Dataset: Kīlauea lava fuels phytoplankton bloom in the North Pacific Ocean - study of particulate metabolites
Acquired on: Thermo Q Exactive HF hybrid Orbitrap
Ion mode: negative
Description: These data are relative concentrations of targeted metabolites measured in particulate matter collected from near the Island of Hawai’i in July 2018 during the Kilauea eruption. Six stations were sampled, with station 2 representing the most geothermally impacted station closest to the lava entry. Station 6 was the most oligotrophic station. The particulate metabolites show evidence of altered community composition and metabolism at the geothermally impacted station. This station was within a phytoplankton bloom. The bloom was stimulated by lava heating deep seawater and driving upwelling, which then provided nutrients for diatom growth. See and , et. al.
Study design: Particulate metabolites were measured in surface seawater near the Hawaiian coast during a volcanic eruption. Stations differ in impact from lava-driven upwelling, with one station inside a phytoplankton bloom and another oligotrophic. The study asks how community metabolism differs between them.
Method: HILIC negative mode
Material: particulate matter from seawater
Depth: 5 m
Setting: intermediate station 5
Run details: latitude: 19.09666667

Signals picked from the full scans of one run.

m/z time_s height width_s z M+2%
220.767 528 9.1e5 29 - -
60.983 528 5.2e5 9 - -
61.001 531 4.3e5 9 - -
262.739 533 1.6e7 37 1 104
280.714 533 3.7e5 28 - -
266.735 534 6.8e6 37 1 10
260.741 534 5.1e6 37 1 -
60.869 536 3.9e5 5 - -
74.993 538 1.6e6 80 - -
60.869 544 3.4e5 9 - -
184.822 544 1.2e6 12 - -
106.040 544 4.6e5 4 - -
182.824 546 2.2e6 13 - -
180.826 546 1.3e6 13 - -
169.849 547 7.1e5 57 - -
339.904 547 4.5e5 11 - -
337.906 548 1.0e6 12 - -
90.970 550 8.8e5 99 - -
132.983 552 3.7e5 17 - -
60.983 553 4.3e5 5 - -
123.901 554 5.9e5 13 - -
61.987 555 1.3e6 49 - -
346.872 555 7.9e5 10 - -
348.870 555 6.3e5 11 - -
74.993 556 1.9e6 22 - -
106.040 556 8.4e5 4 - -
61.115 557 3.9e5 13 - -
178.815 558 4.4e5 16 - -
128.891 560 7.0e5 3 - -
169.833 560 5.8e5 26 - -
132.867 562 1.8e6 7 - -
171.831 562 3.6e5 17 - -
167.836 563 4.9e5 22 - -
74.993 565 1.5e6 16 - -
131.889 565 8.2e5 5 - -
136.891 566 5.9e5 39 - -
134.894 567 1.7e6 50 - -
132.867 568 2.2e6 7 - -
106.040 568 8.5e5 4 - -
129.892 569 1.7e6 6 - -
159.905 569 3.8e5 35 - -
131.889 573 2.9e6 6 - -
132.867 574 2.3e6 5 - -
136.862 574 7.3e5 61 - -
155.910 575 1.9e6 37 - -
134.864 575 1.6e6 60 - -
157.907 575 1.5e6 38 1 -
230.904 575 6.3e5 18 - -
133.886 576 1.3e6 8 - -
106.040 578 8.5e5 4 - -
98.966 578 5.5e5 14 - -
244.083 579 4.5e5 21 - -
132.867 580 2.1e6 49 - -
226.809 580 1.4e6 24 1 49
74.993 580 9.3e5 16 - -
90.970 580 3.7e5 17 - -
60.983 580 3.5e5 16 - -
160.841 581 2.4e6 4 - -
174.839 581 2.0e6 18 1 51
197.808 581 1.8e6 5 - -
172.841 581 1.2e6 20 1 -
162.842 581 3.9e5 29 - -
164.839 581 3.5e5 24 - -
225.813 582 4.8e5 22 - -
224.812 583 1.7e6 24 - -
222.815 583 8.4e5 26 - -
78.918 584 1.2e6 11 - -
210.931 584 9.4e5 52 - -
208.934 589 2.3e6 54 - -
92.959 589 6.5e5 56 - -
312.909 589 5.1e5 31 1 43
172.957 589 4.3e5 64 - -
330.919 589 3.4e5 39 - -
133.886 592 2.1e6 16 - -
258.921 597 3.4e5 48 - -
286.912 603 1.4e6 47 - -
288.909 603 6.0e5 51 - -
212.940 603 3.6e5 11 - -
232.925 604 1.9e6 52 - -
197.808 605 6.0e5 8 - -
160.841 605 4.2e5 5 - -
133.886 608 2.6e6 16 - -
292.892 609 3.8e5 50 - -
96.969 610 1.9e6 77 - -
155.001 610 2.4e6 12 1 5
61.987 610 8.5e5 8 - -
212.948 610 4.9e5 12 1 52
364.890 610 3.9e5 43 - -
114.919 610 3.6e5 71 - -
133.886 611 2.7e6 4 - -
98.966 615 8.0e5 60 - -
94.924 615 6.6e5 43 - -
338.006 615 4.0e5 10 1 68
311.162 615 3.5e5 14 1 -
244.083 616 6.7e6 11 1 -
126.903 617 4.7e5 70 - -
196.065 618 6.6e5 25 1 7
248.054 618 5.1e5 26 1 -
106.040 619 3.8e5 15 - -
246.057 620 1.4e6 25 - -
61.987 621 8.0e5 5 - -
110.925 623 2.0e6 73 1 -
217.048 624 4.4e5 20 - -
78.918 629 6.0e5 5 - -
112.922 631 1.6e6 70 - -
92.927 634 9.3e5 65 - -
287.125 634 8.7e5 10 1 -
94.924 635 6.7e5 4 - -
136.880 637 4.2e5 45 - -
106.040 643 4.1e5 6 - -
98.966 645 6.0e5 10 - -
89.969 648 3.9e5 9 - -
142.972 648 8.0e5 8 - -
167.020 650 2.8e6 7 1 -
72.942 652 1.7e6 19 - -
208.934 652 1.1e6 8 - -
87.971 652 1.1e6 16 - -
140.975 652 1.1e6 16 - -
142.972 652 1.1e6 11 - -
195.976 652 7.8e5 15 - -
193.979 652 5.1e5 15 - -
210.931 652 4.1e5 8 - -
144.969 652 3.8e5 15 - -
70.945 653 2.2e6 18 - -
232.925 653 1.3e6 7 - -
286.912 653 9.8e5 6 - -
162.842 654 5.0e5 5 - -
288.909 654 5.0e5 6 - -
164.839 654 4.6e5 4 - -
130.888 655 2.1e8 13 1 41
128.891 655 1.9e8 13 1 -
134.883 655 1.6e7 13 1 6
146.866 656 8.0e6 14 - -
148.863 656 2.6e6 14 - -
144.869 657 7.9e6 15 - -
256.767 657 5.7e5 9 - -
74.939 657 3.8e5 10 - -
89.969 658 7.6e5 12 - -
258.764 658 4.1e5 8 - -
197.973 658 3.7e5 16 - -
254.770 659 3.7e5 9 - -
92.927 660 7.3e5 4 - -
224.812 662 6.0e6 3 1 82
110.925 662 3.4e6 8 1 74
222.815 662 3.1e6 3 1 -
228.806 662 2.2e6 3 - -
320.732 662 1.0e6 3 1 66
126.903 662 9.0e5 5 - -
318.735 662 7.8e5 3 1 -
114.919 662 6.8e5 6 - -
230.803 662 5.5e5 3 - -
188.879 662 5.2e5 4 - -
206.846 662 5.0e5 3 - -
174.839 662 4.4e5 3 - -
186.882 662 4.1e5 4 - -
98.966 663 1.5e6 31 - -
168.916 663 4.5e5 6 - -
170.913 663 3.8e5 5 - -
132.867 664 2.3e6 22 - -
134.864 664 1.8e6 19 - -
134.894 664 1.3e6 8 - -
136.862 664 7.2e5 16 - -
108.936 664 6.0e5 36 - -
136.891 664 4.7e5 6 - -
169.833 664 4.6e5 40 - -
167.836 664 3.7e5 44 - -
80.916 665 4.1e6 107 - -
78.918 665 3.5e6 104 - -
92.959 666 1.7e6 30 1 -
150.950 666 4.4e5 40 - -
96.969 667 3.1e6 64 - -
61.987 667 1.1e6 10 - -
123.901 667 5.6e5 5 - -
128.031 667 5.4e5 5 - -
248.973 669 2.5e7 203 1 -
94.956 669 6.9e5 80 - -
106.040 670 8.0e5 4 - -
124.006 674 2.1e6 16 1 5
128.032 676 8.1e5 14 - -
132.983 683 6.8e5 28 - -
106.040 685 9.2e5 9 - -
61.987 687 1.3e6 36 - -
166.054 689 6.0e5 197 - -
60.983 689 3.6e5 16 - -
106.040 691 7.4e5 5 - -
145.061 692 9.0e5 10 1 -
267.072 695 9.5e6 8 1 2
94.979 695 4.8e6 102 - -
76.969 695 1.1e6 74 - -
353.150 698 3.4e6 10 - -
389.126 698 2.6e6 9 - -
341.109 698 8.9e5 10 1 -
377.086 698 8.2e5 9 1 30
391.123 698 7.7e5 9 - -
435.074 698 6.3e5 7 - -
433.076 698 5.6e5 8 - -
172.957 698 3.4e5 29 - -
208.934 699 5.9e5 20 - -
331.115 699 4.9e5 8 1 -
352.146 699 4.4e5 10 - -
92.959 700 1.2e6 13 - -
219.051 701 8.7e5 10 1 -
92.959 709 1.2e6 12 - -
165.019 709 6.0e5 10 1 -
106.040 710 5.7e5 4 - -
60.983 714 4.5e5 39 - -
92.959 720 1.1e6 39 - -
61.987 722 1.3e6 25 - -
174.889 722 3.4e5 9 - -
165.019 726 1.3e6 9 1 -
121.028 727 5.6e5 11 1 -
351.041 729 1.8e6 14 1 -
132.983 729 1.1e6 44 - -
125.899 729 3.5e5 90 - -
106.040 730 1.1e6 4 - -
71.013 732 6.6e5 9 - -
115.003 733 1.6e6 10 1 -
146.045 744 2.4e6 8 1 -
317.055 745 8.9e5 8 1 -
132.867 745 8.2e5 69 - -
128.034 745 3.8e5 8 - -
61.987 747 1.2e6 128 - -
106.040 747 4.0e5 5 - -
352.146 748 4.2e5 9 - -
391.123 749 3.7e5 9 - -
353.150 750 3.1e6 10 - -
389.127 750 1.2e6 8 - -
148.961 754 4.8e5 86 - -
106.040 755 7.0e5 6 - -
75.993 762 6.9e5 84 - -
132.029 762 5.4e5 8 - -
125.899 764 3.7e5 26 - -
92.959 767 9.5e5 71 - -
61.001 768 4.4e5 6 - -
123.901 777 8.2e5 124 - -
60.983 777 4.9e5 9 - -
106.040 778 4.7e5 9 - -
61.001 779 4.2e5 8 - -
96.969 780 1.3e6 43 - -
102.988 780 5.5e5 159 - -
134.981 781 3.8e5 162 - -
60.869 782 3.6e5 6 - -
133.984 783 3.8e5 101 - -
117.018 784 8.2e5 5 - -
121.043 785 7.1e6 7 1 -
77.053 785 7.9e5 7 - -
94.956 787 3.4e5 71 - -
60.983 790 4.9e5 12 - -
106.040 791 6.7e5 5 - -
132.983 793 1.3e6 64 - -
75.993 793 7.3e5 100 - -
61.115 795 3.8e5 39 - -
60.983 797 4.8e5 6 - -
171.015 798 6.7e5 8 - -
80.916 803 1.6e6 37 - -
132.983 803 1.2e6 12 - -
78.918 803 1.4e6 14 - -
74.993 806 5.1e6 199 - -
98.966 806 4.5e5 13 - -
76.990 808 8.1e5 167 - -
60.869 814 4.1e5 5 - -
60.983 816 5.5e5 32 - -
78.918 817 1.1e6 27 - -
346.872 818 8.2e5 199 - -
96.969 819 1.0e6 23 - -
98.966 819 4.9e5 15 - -
106.040 820 5.7e5 4 - -
165.019 821 5.6e5 10 - -
123.901 824 1.0e6 64 - -
106.040 827 8.8e5 5 - -
133.013 828 6.3e5 8 - -
114.935 831 3.6e5 7 - -
98.966 831 3.5e5 5 - -
83.024 832 3.5e5 5 - -
60.983 833 5.1e5 5 - -
348.870 836 6.3e5 201 - -
60.983 838 5.1e5 4 - -
106.040 839 4.1e5 5 - -
114.935 839 3.5e5 12 - -
60.983 841 5.2e5 11 - -
96.969 845 8.0e5 21 - -
92.959 845 6.3e5 34 - -
116.927 846 4.3e5 61 - -
106.040 847 6.2e5 11 - -
132.983 848 1.2e6 52 - -
148.961 855 6.0e5 91 - -
60.983 855 5.3e5 30 - -
135.944 856 3.6e5 110 - -
76.990 858 7.8e5 8 - -
190.974 858 4.1e5 118 - -
90.970 859 2.6e6 200 - -
283.265 863 4.0e5 149 - -
171.991 864 3.2e6 4 - -
125.899 864 5.1e5 87 - -
61.115 864 4.0e5 13 - -
60.869 864 3.6e5 17 - -
97.958 865 1.6e7 4 - -
96.713 866 2.8e6 9 - -
97.205 866 2.8e6 22 - -
81.952 866 1.6e6 25 - -
318.857 866 1.3e6 29 - -
95.983 866 1.3e6 6 - -
100.959 866 1.1e6 16 - -
96.888 866 9.2e5 16 - -
195.630 866 4.2e5 21 - -
314.865 867 6.1e7 29 1 25
196.931 867 6.8e6 23 - -
195.926 867 5.6e6 29 - -
292.895 867 2.9e6 9 - -
532.769 867 2.7e6 22 1 46
412.832 867 1.8e6 18 - -
140.976 867 1.7e6 6 - -
198.918 867 9.7e5 18 - -
548.747 867 9.7e5 27 - -
198.927 867 6.3e5 13 - -
560.876 867 4.9e5 16 - -
414.829 867 4.8e5 25 - -
96.959 868 2.4e9 29 1 5
79.956 868 2.1e7 24 - -
97.958 868 1.8e7 26 - -
332.838 868 2.0e6 30 - -
95.951 868 9.5e5 7 - -
97.207 868 4.5e5 8 - -
194.927 869 3.6e8 29 - -
196.923 869 3.4e7 26 - -
330.842 869 1.5e7 29 - -
216.909 869 1.8e6 37 - -
176.916 870 5.8e6 30 - -
96.908 870 7.4e5 10 - -
227.704 870 7.3e5 22 - -
294.891 870 5.3e5 8 - -
96.976 871 3.1e6 23 - -
96.870 871 9.6e5 28 - -
97.047 871 7.0e5 14 - -
97.009 871 6.1e5 11 - -
96.923 871 4.9e5 11 - -
97.029 872 8.7e5 14 - -
178.912 872 6.8e5 18 - -
331.842 872 3.9e5 27 - -
107.944 873 6.4e5 11 - -
550.744 873 6.2e5 24 - -
96.983 873 5.7e5 6 - -
316.871 874 5.1e5 17 - -
318.867 875 4.2e5 6 - -
96.713 876 1.8e6 6 - -
96.889 876 7.0e5 9 - -
96.997 876 5.8e5 18 - -
510.800 878 7.3e5 11 - -
97.030 878 7.1e5 12 - -
283.264 879 3.9e5 9 - -
96.714 880 1.5e6 4 - -
195.931 881 1.0e6 20 - -
428.809 881 6.3e5 24 - -
334.835 881 5.9e5 31 - -
214.080 881 3.6e5 8 - -
139.006 882 4.6e5 30 - -
254.894 882 4.4e5 44 - -
213.073 882 4.4e5 27 - -
227.700 882 3.9e5 9 - -
215.074 885 3.7e5 414 - -
174.937 886 2.0e6 43 - -
114.935 887 4.2e5 44 - -
236.884 888 1.0e6 30 - -
339.905 889 5.0e5 61 - -
138.937 891 7.7e5 17 - -
97.009 891 6.2e5 13 - -
216.897 893 6.0e6 49 1 -
254.871 893 3.8e5 12 - -
232.874 894 1.7e6 49 - -
96.714 894 9.8e5 10 - -
252.874 895 5.5e5 45 - -
97.029 895 4.7e5 16 - -
218.894 897 1.2e6 49 - -
262.903 897 5.9e5 28 - -
337.906 898 8.7e5 169 - -
96.714 898 8.1e5 11 - -
60.992 900 3.9e8 615 1 -
434.801 901 6.2e5 45 - -
123.901 902 1.1e6 109 - -
97.205 902 7.4e5 9 - -
125.899 902 4.2e5 75 - -
74.993 903 2.1e6 13 - -
154.905 903 8.1e5 29 - -
60.983 903 5.6e5 52 - -
336.834 903 3.9e5 29 - -
61.001 904 6.7e5 168 - -
256.877 905 3.4e5 32 - -
138.937 906 8.9e5 28 - -
90.970 907 1.5e6 9 - -
60.008 907 1.3e6 80 - -
136.939 910 7.7e6 55 1 -
97.958 910 4.5e6 7 - -
152.917 910 2.2e6 43 - -
196.885 910 1.3e6 4 - -
259.840 910 9.1e5 4 - -
164.934 910 7.1e5 39 - -
96.714 910 5.1e5 4 - -
179.882 910 5.1e5 6 - -
249.977 910 4.8e5 140 - -
156.903 910 4.2e5 37 - -
